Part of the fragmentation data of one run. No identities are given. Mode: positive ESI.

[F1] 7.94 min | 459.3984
mz  intensity
174.021  11
193.228  100
194.177  5
194.868  40
217.148  16
227.105  46
234.148  27
249.085  18
251.139  1
319.368  7
362.336  28
405.242  38
416.270  7
441.265  93

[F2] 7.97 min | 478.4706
mz  intensity
139.126  13
145.086  5
157.123  7
183.212  4
187.205  26
195.238  100
211.242  23
231.143  77
233.117  8
249.109  99
257.086  5
266.037  11
285.305  10
300.180  4
303.179  22
317.021  29
317.172  7
333.148  4
363.365  17
371.336  17
389.272  53
401.399  9
407.227  55
425.251  77
434.098  4
443.336  5
460.319  43
461.210  8

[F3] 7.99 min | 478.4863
mz  intensity
145.144  2
171.117  2
177.216  100
211.191  4
211.940  4
213.157  3
231.075  18
249.093  26
267.211  1
281.273  2
285.295  6
303.323  2
317.120  11
363.296  2
389.372  10
407.263  7
407.474  4
424.839  1
425.342  25
433.180  1
435.243  3
443.311  1
460.350  4

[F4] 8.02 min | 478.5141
mz  intensity
135.147  2
165.148  8
167.180  3
171.116  1
201.237  5
211.117  6
218.180  9
229.178  11
231.144  100
243.210  2
248.757  8
249.067  37
302.117  12
303.200  22
317.129  35
339.272  2
363.176  22
363.382  8
371.267  5
389.214  26
407.325  12
421.836  6
425.235  59
435.243  9
460.311  43

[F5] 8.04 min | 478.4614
mz  intensity
145.082  15
149.194  7
175.217  4
183.117  7
189.179  5
194.836  10
212.988  10
213.187  11
225.180  5
229.202  8
231.130  75
249.120  100
273.304  4
285.214  11
302.086  4
303.249  12
315.148  14
317.270  16
325.117  13
351.242  4
363.268  10
389.280  45
407.114  10
407.384  16
425.264  97
425.476  3
435.273  15
460.294  42

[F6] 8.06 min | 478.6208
mz  intensity
163.179  7
175.090  18
183.023  7
195.238  91
199.242  25
211.242  9
229.055  5
231.176  100
249.106  89
271.180  7
285.290  19
303.023  12
303.310  9
317.207  6
327.305  15
333.273  7
363.249  47
369.180  7
371.263  27
389.307  27
407.269  65
424.429  12
424.822  15
425.268  97
434.252  16
435.314  21
443.312  10
460.329  59

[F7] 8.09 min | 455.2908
mz  intensity
128.117  3
135.121  3
143.155  7
149.188  5
158.172  5
161.171  4
171.213  4
173.142  8
185.179  3
189.226  67
191.207  100
207.218  56
219.175  5
231.067  9
249.148  4
255.148  2
273.055  3
293.251  5
297.270  18
315.176  5
335.242  3
347.154  2
365.180  4
375.261  9
401.221  16
419.255  24
437.262  47
437.446  3

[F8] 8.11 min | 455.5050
mz  intensity
133.152  12
143.148  2
163.172  10
173.190  7
179.117  3
189.211  31
191.221  100
195.186  3
203.086  2
207.230  45
217.211  2
231.106  7
233.179  3
255.117  1
267.023  2
273.148  1
289.181  3
293.148  1
297.221  17
335.251  3
339.211  2
351.274  5
355.149  2
375.246  10
383.211  2
401.280  19
419.284  6
437.272  35

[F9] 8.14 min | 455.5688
mz  intensity
135.179  5
161.105  5
163.145  8
173.152  3
174.086  5
189.210  49
191.218  100
201.235  7
205.086  3
207.235  65
225.189  5
229.270  8
231.100  9
239.180  3
241.117  7
243.131  3
257.117  5
293.242  6
297.234  11
315.224  4
333.226  5
375.302  16
393.329  6
397.180  5
401.258  19
419.320  15
420.211  7
437.261  42

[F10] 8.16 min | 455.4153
mz  intensity
133.133  4
147.163  8
159.117  3
163.141  8
171.211  3
174.211  2
189.184  30
191.213  100
195.086  4
201.211  2
203.176  5
207.218  48
239.211  2
243.211  2
255.149  2
279.158  4
293.336  3
297.204  14
315.282  9
333.211  2
335.253  8
375.262  2
399.211  2
419.279  10
419.377  2
437.291  39

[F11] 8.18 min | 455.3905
mz  intensity
156.148  3
187.066  6
189.199  43
191.215  100
195.092  3
199.179  4
201.136  5
207.209  72
215.117  2
217.242  3
225.273  2
230.963  2
231.215  3
255.180  4
273.242  5
293.222  2
297.206  31
315.250  13
333.211  2
335.242  3
351.223  5
375.243  16
381.275  2
400.967  5
401.243  14
419.260  9
437.278  47
437.403  5

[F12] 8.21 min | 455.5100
mz  intensity
133.108  12
143.137  6
149.179  7
163.117  6
173.179  3
191.229  100
207.217  44
229.245  9
241.196  6
255.023  3
275.179  8
297.209  22
315.270  19
333.210  3
335.242  6
375.149  5
393.180  5
401.156  10
419.286  14
437.240  73

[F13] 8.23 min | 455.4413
mz  intensity
133.085  5
145.117  3
163.086  4
179.173  3
189.226  43
191.219  100
199.117  4
201.179  3
207.220  67
213.116  2
227.180  5
229.241  2
231.163  5
233.272  1
245.273  9
273.242  4
275.117  2
297.270  21
315.297  9
333.147  1
335.312  11
365.117  4
375.273  3
383.212  3
393.305  3
401.159  5
419.291  13
437.218  55

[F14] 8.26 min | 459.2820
mz  intensity
127.086  12
133.931  2
135.179  3
145.147  1
174.936  9
175.200  90
187.073  8
191.230  7
193.193  63
204.177  2
211.232  47
213.086  9
231.096  100
245.148  5
249.118  17
319.301  13
373.086  4
379.303  5
397.272  1
405.241  5
423.245  28
441.241  63

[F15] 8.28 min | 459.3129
mz  intensity
145.148  1
151.024  2
175.228  100
187.116  4
193.226  97
211.242  59
212.989  12
219.148  9
231.114  63
249.163  14
273.148  5
277.055  3
283.304  1
311.273  6
346.273  5
356.898  2
379.085  2
387.304  4
395.209  1
405.298  7
421.211  2
423.270  86
441.202  65

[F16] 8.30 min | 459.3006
mz  intensity
137.085  2
145.148  2
193.231  100
211.262  44
213.129  7
231.092  61
249.074  15
301.180  9
312.179  2
319.258  3
337.273  2
379.239  8
381.037  2
387.296  3
405.461  3
423.359  15
441.264  62

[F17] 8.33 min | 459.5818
mz  intensity
127.140  2
165.208  2
175.214  100
187.176  13
190.211  4
193.240  92
200.148  5
211.228  63
211.803  11
213.082  9
231.078  51
247.055  9
249.095  32
301.149  4
301.376  3
318.898  2
319.347  6
379.365  1
397.336  19
405.180  7
423.327  30
423.420  5
425.367  6
441.226  41

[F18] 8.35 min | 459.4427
mz  intensity
127.134  11
145.129  2
147.116  1
151.182  7
165.190  11
193.225  100
211.222  40
213.141  10
231.104  62
241.305  2
249.138  16
276.085  2
301.148  3
311.210  2
337.242  1
368.366  1
379.154  10
397.259  5
415.205  12
423.278  73
424.367  3
441.256  53

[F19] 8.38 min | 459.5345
mz  intensity
129.116  4
133.179  9
163.211  4
165.179  3
175.208  100
183.104  1
185.148  3
193.206  99
210.750  16
211.236  56
213.084  27
214.836  7
230.775  4
231.104  38
249.105  22
249.961  1
297.242  4
312.221  4
319.283  13
339.211  3
361.242  10
379.179  2
387.210  2
423.276  52
423.459  2
429.180  3
441.311  13

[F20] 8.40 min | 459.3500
mz  intensity
147.179  5
151.182  12
165.055  3
182.961  4
187.211  2
193.240  100
201.180  2
203.992  11
211.216  39
213.208  7
220.148  2
225.274  4
231.067  39
249.154  14
276.117  2
301.211  2
312.211  2
319.277  7
379.398  4
382.180  2
397.211  6
403.305  2
405.211  3
423.235  19
441.275  43
442.117  4

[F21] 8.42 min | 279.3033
mz  intensity
149.147  100
171.992  3
201.144  20
205.198  19
219.147  92
234.148  2
243.242  5

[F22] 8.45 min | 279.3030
mz  intensity
137.116  1
149.117  82
165.180  6
169.210  2
201.137  21
205.131  32
215.240  1
219.110  100
220.179  2
223.094  4
223.285  3
260.992  9
261.246  6

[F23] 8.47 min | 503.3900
mz  intensity
157.121  17
160.179  10
173.179  20
181.148  17
185.149  48
193.236  24
207.249  12
209.086  15
217.203  69
225.211  11
235.190  100
237.211  19
249.225  22
253.213  64
255.176  19
283.258  27
309.260  86
323.216  11
327.257  52
345.273  20
351.367  22
384.272  10
421.305  14
439.305  17
449.309  21
457.243  12
467.327  24
485.397  39

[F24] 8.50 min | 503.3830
mz  intensity
143.119  16
148.148  24
171.176  36
175.183  23
185.139  49
189.127  76
197.032  44
199.199  44
201.201  63
215.166  44
217.194  77
233.148  22
235.169  90
255.270  100
267.166  27
297.304  17
309.247  66
327.200  42
349.117  22
363.086  20
393.148  34
406.242  19
439.235  35
449.285  55
450.187  18
462.211  28
467.318  18
485.352  58

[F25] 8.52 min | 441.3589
mz  intensity
133.130  17
145.171  8
177.179  7
185.211  9
193.200  100
231.112  31
235.092  10
244.230  10
245.102  21
249.167  30
263.323  10
265.211  8
277.260  13
289.033  11
290.032  16
301.242  6
325.963  17
337.241  8
338.211  7
355.307  17
379.187  38
387.211  8
388.836  7
397.253  79
397.401  15
405.179  7
422.435  12
423.233  40

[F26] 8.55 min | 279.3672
mz  intensity
149.161  97
165.148  3
187.117  3
199.179  3
201.059  22
201.206  8
205.131  47
219.125  100
220.179  8
243.148  2
261.211  5
264.085  1

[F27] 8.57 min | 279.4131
mz  intensity
149.088  100
167.179  2
171.117  2
173.054  2
191.091  7
201.170  14
205.128  44
219.096  59
219.992  2
261.199  5
263.241  3

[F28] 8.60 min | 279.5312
mz  intensity
149.111  52
167.211  3
181.179  3
201.183  10
205.097  31
219.101  100
221.221  3
223.023  2
223.248  3
231.242  2
233.242  2
249.086  6
265.117  1

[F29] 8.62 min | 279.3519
mz  intensity
149.129  73
167.085  2
180.086  2
191.150  1
195.086  1
201.084  20
205.126  25
219.119  100
220.242  1
223.202  12
243.127  2
261.151  12

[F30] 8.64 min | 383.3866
mz  intensity
149.127  19
157.196  6
161.197  13
167.145  10
171.122  16
175.206  13
179.096  17
185.165  71
189.149  11
191.179  6
195.112  11
197.193  10
199.164  13
203.122  32
205.147  8
213.172  79
217.053  6
221.231  11
223.242  8
231.155  34
233.222  10
241.209  38
249.258  16
259.165  88
277.155  100
295.246  12
365.214  27
366.188  6

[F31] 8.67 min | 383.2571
mz  intensity
131.144  13
133.156  14
149.165  31
157.177  25
161.128  13
163.134  19
167.132  31
175.218  30
185.204  49
199.181  26
203.227  40
205.152  11
207.185  16
213.204  74
214.086  10
215.211  40
217.096  22
223.170  12
231.191  68
235.150  13
241.160  56
245.148  9
249.210  20
259.171  59
262.162  14
277.169  100
295.168  39
365.113  14

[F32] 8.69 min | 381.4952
mz  intensity
117.156  4
145.140  7
161.094  6
163.152  9
165.195  9
169.194  7
179.088  11
181.202  6
182.996  4
184.148  4
185.189  8
187.221  15
189.023  7
197.222  38
199.204  4
201.174  42
215.139  60
219.126  4
221.200  7
225.198  27
233.200  4
235.211  7
243.178  100
247.263  5
261.137  73
275.192  31
279.260  11
293.229  21

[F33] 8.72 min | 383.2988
mz  intensity
111.149  17
143.148  13
145.158  13
149.141  27
161.112  19
163.055  12
167.034  13
171.082  23
175.181  18
185.212  31
187.177  11
189.171  28
197.235  12
198.163  12
203.197  28
213.130  70
217.186  10
231.197  72
241.158  28
243.181  10
244.179  16
249.249  18
259.172  72
277.177  100
295.142  21
324.211  12
365.230  52
366.252  14

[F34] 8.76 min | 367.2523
mz  intensity
145.154  3
155.142  4
159.961  4
169.194  14
173.147  14
175.176  8
179.054  5
183.211  3
187.205  13
188.148  5
196.867  3
197.168  12
201.155  25
203.197  3
215.159  65
217.165  5
219.174  60
221.055  4
225.140  8
233.217  8
243.187  100
244.096  5
261.173  100
279.186  14
288.997  3
295.160  6
296.202  26
297.123  5

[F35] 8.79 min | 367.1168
mz  intensity
143.117  3
145.131  3
155.142  8
169.205  10
171.183  6
173.160  5
175.139  4
183.078  5
187.197  22
197.200  17
201.212  24
203.186  5
213.211  3
215.136  58
217.123  3
219.178  39
225.224  11
232.220  3
233.218  8
243.193  100
260.147  6
261.162  66
279.201  9
295.118  12
296.210  27
311.367  2
313.273  3
331.193  4

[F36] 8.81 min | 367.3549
mz  intensity
155.189  5
157.156  2
158.129  2
159.197  5
165.188  2
168.993  3
171.104  2
173.152  9
175.164  7
179.117  2
182.211  2
187.190  16
191.174  4
197.181  13
199.235  2
201.163  21
203.180  3
215.193  48
219.162  55
221.073  2
225.224  7
233.167  10
242.055  1
243.168  100
261.174  76
279.165  13
289.203  7
296.194  2

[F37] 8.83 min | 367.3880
mz  intensity
154.142  2
159.111  4
169.213  6
171.140  4
173.175  19
175.176  8
177.211  3
181.207  2
182.153  2
183.192  4
187.192  18
189.088  2
193.204  4
197.152  16
199.214  3
201.170  29
203.125  2
215.196  66
217.165  2
219.187  71
221.137  2
225.175  6
233.183  10
243.132  100
261.197  71
262.274  2
279.188  15
297.103  2

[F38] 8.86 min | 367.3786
mz  intensity
153.117  1
155.194  3
157.201  3
165.144  1
169.190  14
171.084  2
175.150  3
183.137  3
187.212  3
197.177  15
199.173  1
201.154  14
215.186  31
219.164  51
221.048  1
225.171  5
225.932  1
233.128  4
243.142  100
261.176  48
279.126  4
289.230  2
349.242  2

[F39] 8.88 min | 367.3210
mz  intensity
142.117  2
143.190  5
151.165  3
155.125  4
159.192  6
161.109  2
163.167  1
165.206  3
169.178  6
171.125  3
173.148  12
175.139  2
179.132  3
187.192  7
189.023  3
197.145  8
201.163  26
203.208  2
215.191  64
219.176  64
225.171  3
233.154  5
243.176  100
261.159  71
279.196  13
289.205  7
297.117  2
331.247  3

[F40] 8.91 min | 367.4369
mz  intensity
153.179  1
155.188  4
157.178  2
165.148  1
166.961  2
169.191  2
173.213  17
175.192  6
183.210  1
187.223  8
197.138  14
201.148  13
203.129  2
215.172  57
216.241  1
217.179  2
218.836  1
219.195  58
221.026  1
225.115  8
229.173  1
233.182  7
243.192  100
261.183  70
262.180  1
279.224  7
331.196  3
351.304  1

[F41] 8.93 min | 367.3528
mz  intensity
129.155  5
149.117  2
153.117  4
155.116  1
157.179  4
159.197  4
163.193  3
167.162  2
171.186  6
173.196  19
175.129  9
183.156  1
187.204  16
189.086  2
195.086  2
197.145  13
201.171  24
203.127  5
215.157  51
217.245  8
219.142  66
221.242  1
225.145  6
233.269  3
243.168  100
261.181  77
279.221  19
289.189  1

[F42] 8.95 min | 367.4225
mz  intensity
130.117  4
155.171  13
159.166  9
161.211  6
171.053  2
173.179  17
181.205  6
183.086  2
187.210  2
197.235  8
201.152  51
203.179  3
214.773  6
215.201  30
217.023  4
219.099  45
225.186  23
233.196  3
243.179  100
261.158  72
262.086  8
279.090  13
283.180  2

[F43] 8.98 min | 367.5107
mz  intensity
145.079  3
147.151  4
159.179  5
169.167  17
171.166  16
173.172  16
175.226  6
177.117  3
181.179  2
187.191  13
191.222  4
197.198  17
199.148  4
201.225  15
203.157  4
215.175  51
219.172  55
221.148  2
225.167  12
226.054  2
233.165  14
243.205  100
247.148  3
261.197  86
262.211  4
279.149  22
303.117  4
331.211  3

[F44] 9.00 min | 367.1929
mz  intensity
142.115  1
155.179  2
163.184  3
169.178  7
171.200  6
173.167  36
175.168  14
179.022  2
182.086  3
187.193  24
191.214  7
193.179  4
197.211  26
199.179  9
201.157  32
207.210  4
215.177  60
217.126  10
219.161  41
233.216  9
243.167  100
261.216  100
279.211  11
331.225  8
349.151  2

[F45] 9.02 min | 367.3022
mz  intensity
131.148  3
147.194  13
151.134  3
156.179  4
157.207  12
159.191  3
165.117  2
171.128  6
173.208  20
175.215  11
177.211  5
185.085  3
187.141  24
197.220  21
199.174  12
201.187  47
215.179  79
217.238  6
219.174  66
225.177  13
229.086  7
233.204  4
243.188  100
247.183  7
261.165  97
278.273  2
279.140  12
349.276  7

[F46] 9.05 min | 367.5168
mz  intensity
155.200  5
161.192  5
166.148  2
167.117  2
169.159  10
170.117  5
173.185  13
175.142  6
187.198  8
197.194  6
199.211  3
201.191  29
211.210  5
215.173  64
217.161  3
219.181  63
225.154  6
229.182  4
233.225  4
243.180  100
261.195  62
262.304  3
269.211  2
275.268  3
279.158  21
289.216  2
305.117  4
349.320  7

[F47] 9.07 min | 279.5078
mz  intensity
149.125  68
150.117  9
163.116  2
175.210  3
181.086  3
187.237  6
191.132  9
201.107  12
205.129  59
219.168  100
223.188  4
225.117  3
229.242  2
233.898  2
243.217  4
261.172  15

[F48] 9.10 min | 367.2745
mz  intensity
145.117  4
173.148  15
185.217  8
186.898  8
187.220  11
190.086  4
191.194  5
197.158  32
200.179  7
201.183  42
211.174  6
215.169  52
217.152  10
219.151  31
225.102  7
227.179  4
229.188  15
233.175  7
243.162  100
244.159  6
247.304  4
251.148  6
261.181  63
265.150  5
269.337  5
279.161  13
332.242  4
349.107  11

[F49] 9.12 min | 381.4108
mz  intensity
149.175  4
161.161  12
163.129  11
169.176  8
173.206  21
181.157  22
183.158  6
187.212  19
193.164  5
197.179  39
199.135  14
201.209  21
215.190  81
217.204  14
219.257  7
225.153  38
231.054  6
233.176  4
243.194  100
243.778  5
247.131  15
257.132  8
261.167  56
275.183  39
279.208  6
293.145  11
331.274  5
345.196  15

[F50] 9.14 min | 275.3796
mz  intensity
103.116  3
106.995  2
117.134  6
141.001  4
145.183  37
157.195  11
159.156  48
169.209  10
171.154  9
173.178  28
182.210  3
187.196  53
197.199  24
213.211  4
215.186  100
233.138  18
243.205  6
247.273  3
256.273  8

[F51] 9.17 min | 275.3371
mz  intensity
123.118  1
147.141  9
155.158  3
157.142  5
159.174  39
169.137  4
171.201  19
173.208  28
177.173  8
182.186  3
185.054  2
187.215  77
215.234  100
229.107  3
233.272  22

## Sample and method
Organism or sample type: Tithonia diversifolia
Sample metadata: method: positive mode, ion trap; extract: methanol:water 7:3; material: leaves
Study: C.lacinia e T. diversifolia
